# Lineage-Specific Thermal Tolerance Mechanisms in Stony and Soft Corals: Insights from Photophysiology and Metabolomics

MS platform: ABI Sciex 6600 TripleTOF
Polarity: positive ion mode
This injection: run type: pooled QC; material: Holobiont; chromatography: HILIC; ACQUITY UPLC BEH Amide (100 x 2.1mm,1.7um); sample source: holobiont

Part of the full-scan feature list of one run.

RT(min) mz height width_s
5.59 453.127 1.6e6 5
5.59 145.109 1.6e6 6
5.59 162.088 1.1e6 6
5.59 75.788 1.1e6 3
5.60 341.110 3.4e6 3
5.60 127.073 1.4e6 19
5.60 199.108 1.4e6 5
5.60 285.145 1.2e6 7
5.60 186.102 1.1e6 17
5.61 170.118 1.3e7 4
5.61 288.131 6.7e6 3
5.61 102.091 4.0e6 9
5.61 344.218 3.6e6 4
5.61 244.142 3.1e6 3
5.61 243.098 2.2e6 4
5.61 131.129 2.2e6 19
5.61 221.993 1.7e6 5
5.62 94.930 5.9e6 3
5.62 205.138 2.7e6 17
5.62 135.067 2.4e6 44
5.62 172.097 2.3e6 4
5.62 392.907 1.5e6 15
5.62 187.144 1.1e6 5
5.63 186.113 3.3e6 5
5.63 217.155 2.7e6 4
5.63 208.100 1.7e6 3
5.64 114.091 4.9e6 4
5.66 256.106 1.6e7 3
5.66 627.154 8.0e6 4
5.66 201.123 7.6e6 3
5.66 98.071 5.1e6 3
5.66 703.223 1.9e6 10
5.67 198.113 8.6e6 4
5.67 314.788 5.7e6 8
5.67 370.754 4.0e6 7
5.67 452.700 3.8e6 7
5.67 109.076 2.6e6 39
5.67 182.078 2.0e6 4
5.67 372.752 2.0e6 8
5.67 592.610 1.2e6 5
5.68 94.930 1.2e7 5
5.68 171.076 4.7e6 17
5.68 182.118 3.7e6 4
5.68 508.666 1.9e6 7
5.68 590.612 1.9e6 7
5.68 412.765 1.8e6 9
5.68 214.108 1.4e6 11
5.68 510.665 1.4e6 7
5.68 550.677 1.3e6 7
5.69 176.092 7.7e6 5
5.69 96.928 2.4e6 7
5.69 454.698 2.1e6 7
5.69 228.123 1.5e6 5
5.69 199.056 1.4e6 11
5.69 157.097 1.4e6 5
5.69 200.051 1.2e6 11
5.69 103.050 1.1e6 28
5.70 289.139 8.9e6 5
5.70 316.785 2.2e6 8
5.70 148.097 2.0e6 11
5.70 717.238 1.5e6 10
5.70 578.175 1.3e6 14
5.70 215.139 1.2e6 7
5.70 299.183 1.1e6 5
5.71 90.055 6.3e6 4
5.71 125.082 2.8e6 22
5.71 133.074 1.9e6 3
5.71 251.124 1.9e6 3
5.71 114.066 1.8e6 10
5.72 227.139 1.7e6 5
5.72 210.112 1.6e6 7
5.72 298.813 1.2e6 13
5.73 135.048 1.4e7 4
5.73 83.061 7.6e6 22
5.73 212.128 2.8e6 5
5.73 197.129 2.2e6 5
5.73 182.058 1.4e6 9
5.73 436.726 1.3e6 10
5.73 176.082 1.2e6 24
5.73 162.085 1.2e6 5
5.73 189.113 1.1e6 9
5.73 107.073 1.1e6 3
5.74 121.089 1.1e7 4
5.74 167.083 4.8e6 4
5.74 84.056 4.3e6 38
5.74 148.076 3.0e6 4
5.74 120.081 2.8e6 5
5.74 244.129 2.3e6 3
5.74 272.161 1.7e6 3
5.74 106.066 1.6e6 4
5.74 276.156 1.1e6 3
5.75 347.208 1.8e6 7
5.77 294.929 1.5e6 16
5.77 338.127 1.4e6 5
5.77 85.051 1.3e6 23
5.78 160.902 3.4e6 18
5.78 184.133 2.6e6 7
5.78 186.087 2.0e6 3
5.78 186.124 1.7e6 4
5.78 142.086 1.4e6 7
5.79 226.119 7.1e6 3
5.79 182.118 3.9e6 5
5.79 196.097 2.2e6 5
5.79 665.267 2.1e6 3
5.79 292.139 1.9e6 4
5.80 376.930 1.7e6 9
5.81 179.074 8.3e6 4
5.81 170.058 7.9e6 4
5.81 117.055 4.7e6 4
5.81 278.952 2.4e6 17
5.81 190.144 2.2e6 4
5.82 102.091 1.5e7 2
5.82 196.133 1.7e6 5
5.84 163.110 1.1e7 5
5.84 85.029 7.8e6 4
5.84 200.068 2.0e6 4
5.87 233.150 1.5e7 4
5.87 107.073 5.1e6 3
5.87 203.139 3.0e6 3
5.88 72.081 2.2e6 16
5.89 185.092 6.3e6 7
5.89 163.087 2.3e6 6
5.90 227.102 7.1e6 5
5.90 184.084 6.5e6 5
5.90 267.096 5.2e6 3
5.90 197.092 3.8e6 4
5.90 137.071 2.9e6 5
5.90 183.077 2.7e6 4
5.90 73.076 1.4e6 17
5.91 209.092 5.0e6 5
5.91 199.108 4.3e6 5
5.91 199.071 3.2e6 5
5.91 274.123 2.5e6 5
5.91 110.060 1.3e6 13
5.92 161.063 1.2e7 4
5.92 217.119 2.4e6 5
5.92 167.049 2.1e6 11
5.93 159.077 1.2e7 5
5.93 160.133 3.3e6 4
5.93 201.123 2.2e6 3
5.93 129.066 2.0e6 12
5.93 183.061 1.6e6 11
5.93 156.102 1.4e6 7
5.93 196.060 1.2e6 3
5.94 245.186 6.5e6 4
5.94 147.085 3.8e6 3
5.94 192.138 1.9e6 11
5.94 86.060 1.6e6 14
5.94 205.138 1.4e6 11
5.95 300.192 1.2e7 3
5.95 130.050 4.9e6 4
5.95 311.047 2.8e6 6
5.95 154.084 2.4e6 17
5.95 171.113 1.8e6 4
5.95 162.067 1.8e6 10
5.95 666.270 1.6e6 3
5.95 397.161 1.1e6 11
5.96 679.283 2.8e6 8
5.96 183.113 2.4e6 3
5.96 175.116 1.1e6 4
5.96 186.087 1.1e6 4
5.98 98.071 6.4e6 19
5.98 114.091 5.3e6 24
5.98 214.144 3.7e6 5
5.98 125.082 3.4e6 13
5.98 217.155 2.4e6 3
5.98 177.066 2.1e6 15
5.98 85.076 1.8e6 13
5.98 200.093 1.6e6 10
5.98 201.088 1.5e6 9
5.98 190.119 1.3e6 11
5.98 172.087 1.2e6 9
5.98 189.088 1.1e6 10
5.99 104.107 1.2e7 12
5.99 174.076 7.6e6 3
5.99 128.071 3.5e6 9
5.99 87.055 3.4e6 13
5.99 159.113 3.1e6 6
5.99 174.087 3.0e6 5
5.99 111.055 2.9e6 14
5.99 149.082 2.8e6 19
5.99 439.112 2.3e6 9
5.99 144.982 2.0e6 11
5.99 112.087 1.9e6 17
5.99 157.061 1.5e6 6
5.99 123.067 1.3e6 11
5.99 123.092 1.2e6 11
5.99 130.086 1.1e6 6
5.99 177.114 1.1e6 13
6.00 148.097 1.2e7 6
6.00 163.080 1.1e7 10
6.00 82.065 5.9e6 12
6.00 122.071 5.2e6 16
6.00 176.092 3.0e6 15
6.00 216.123 2.1e6 7
6.00 181.100 1.9e6 3
6.00 441.092 1.4e6 3
6.00 121.089 1.4e6 3
6.01 365.106 1.3e7 3
6.01 381.080 1.1e7 3
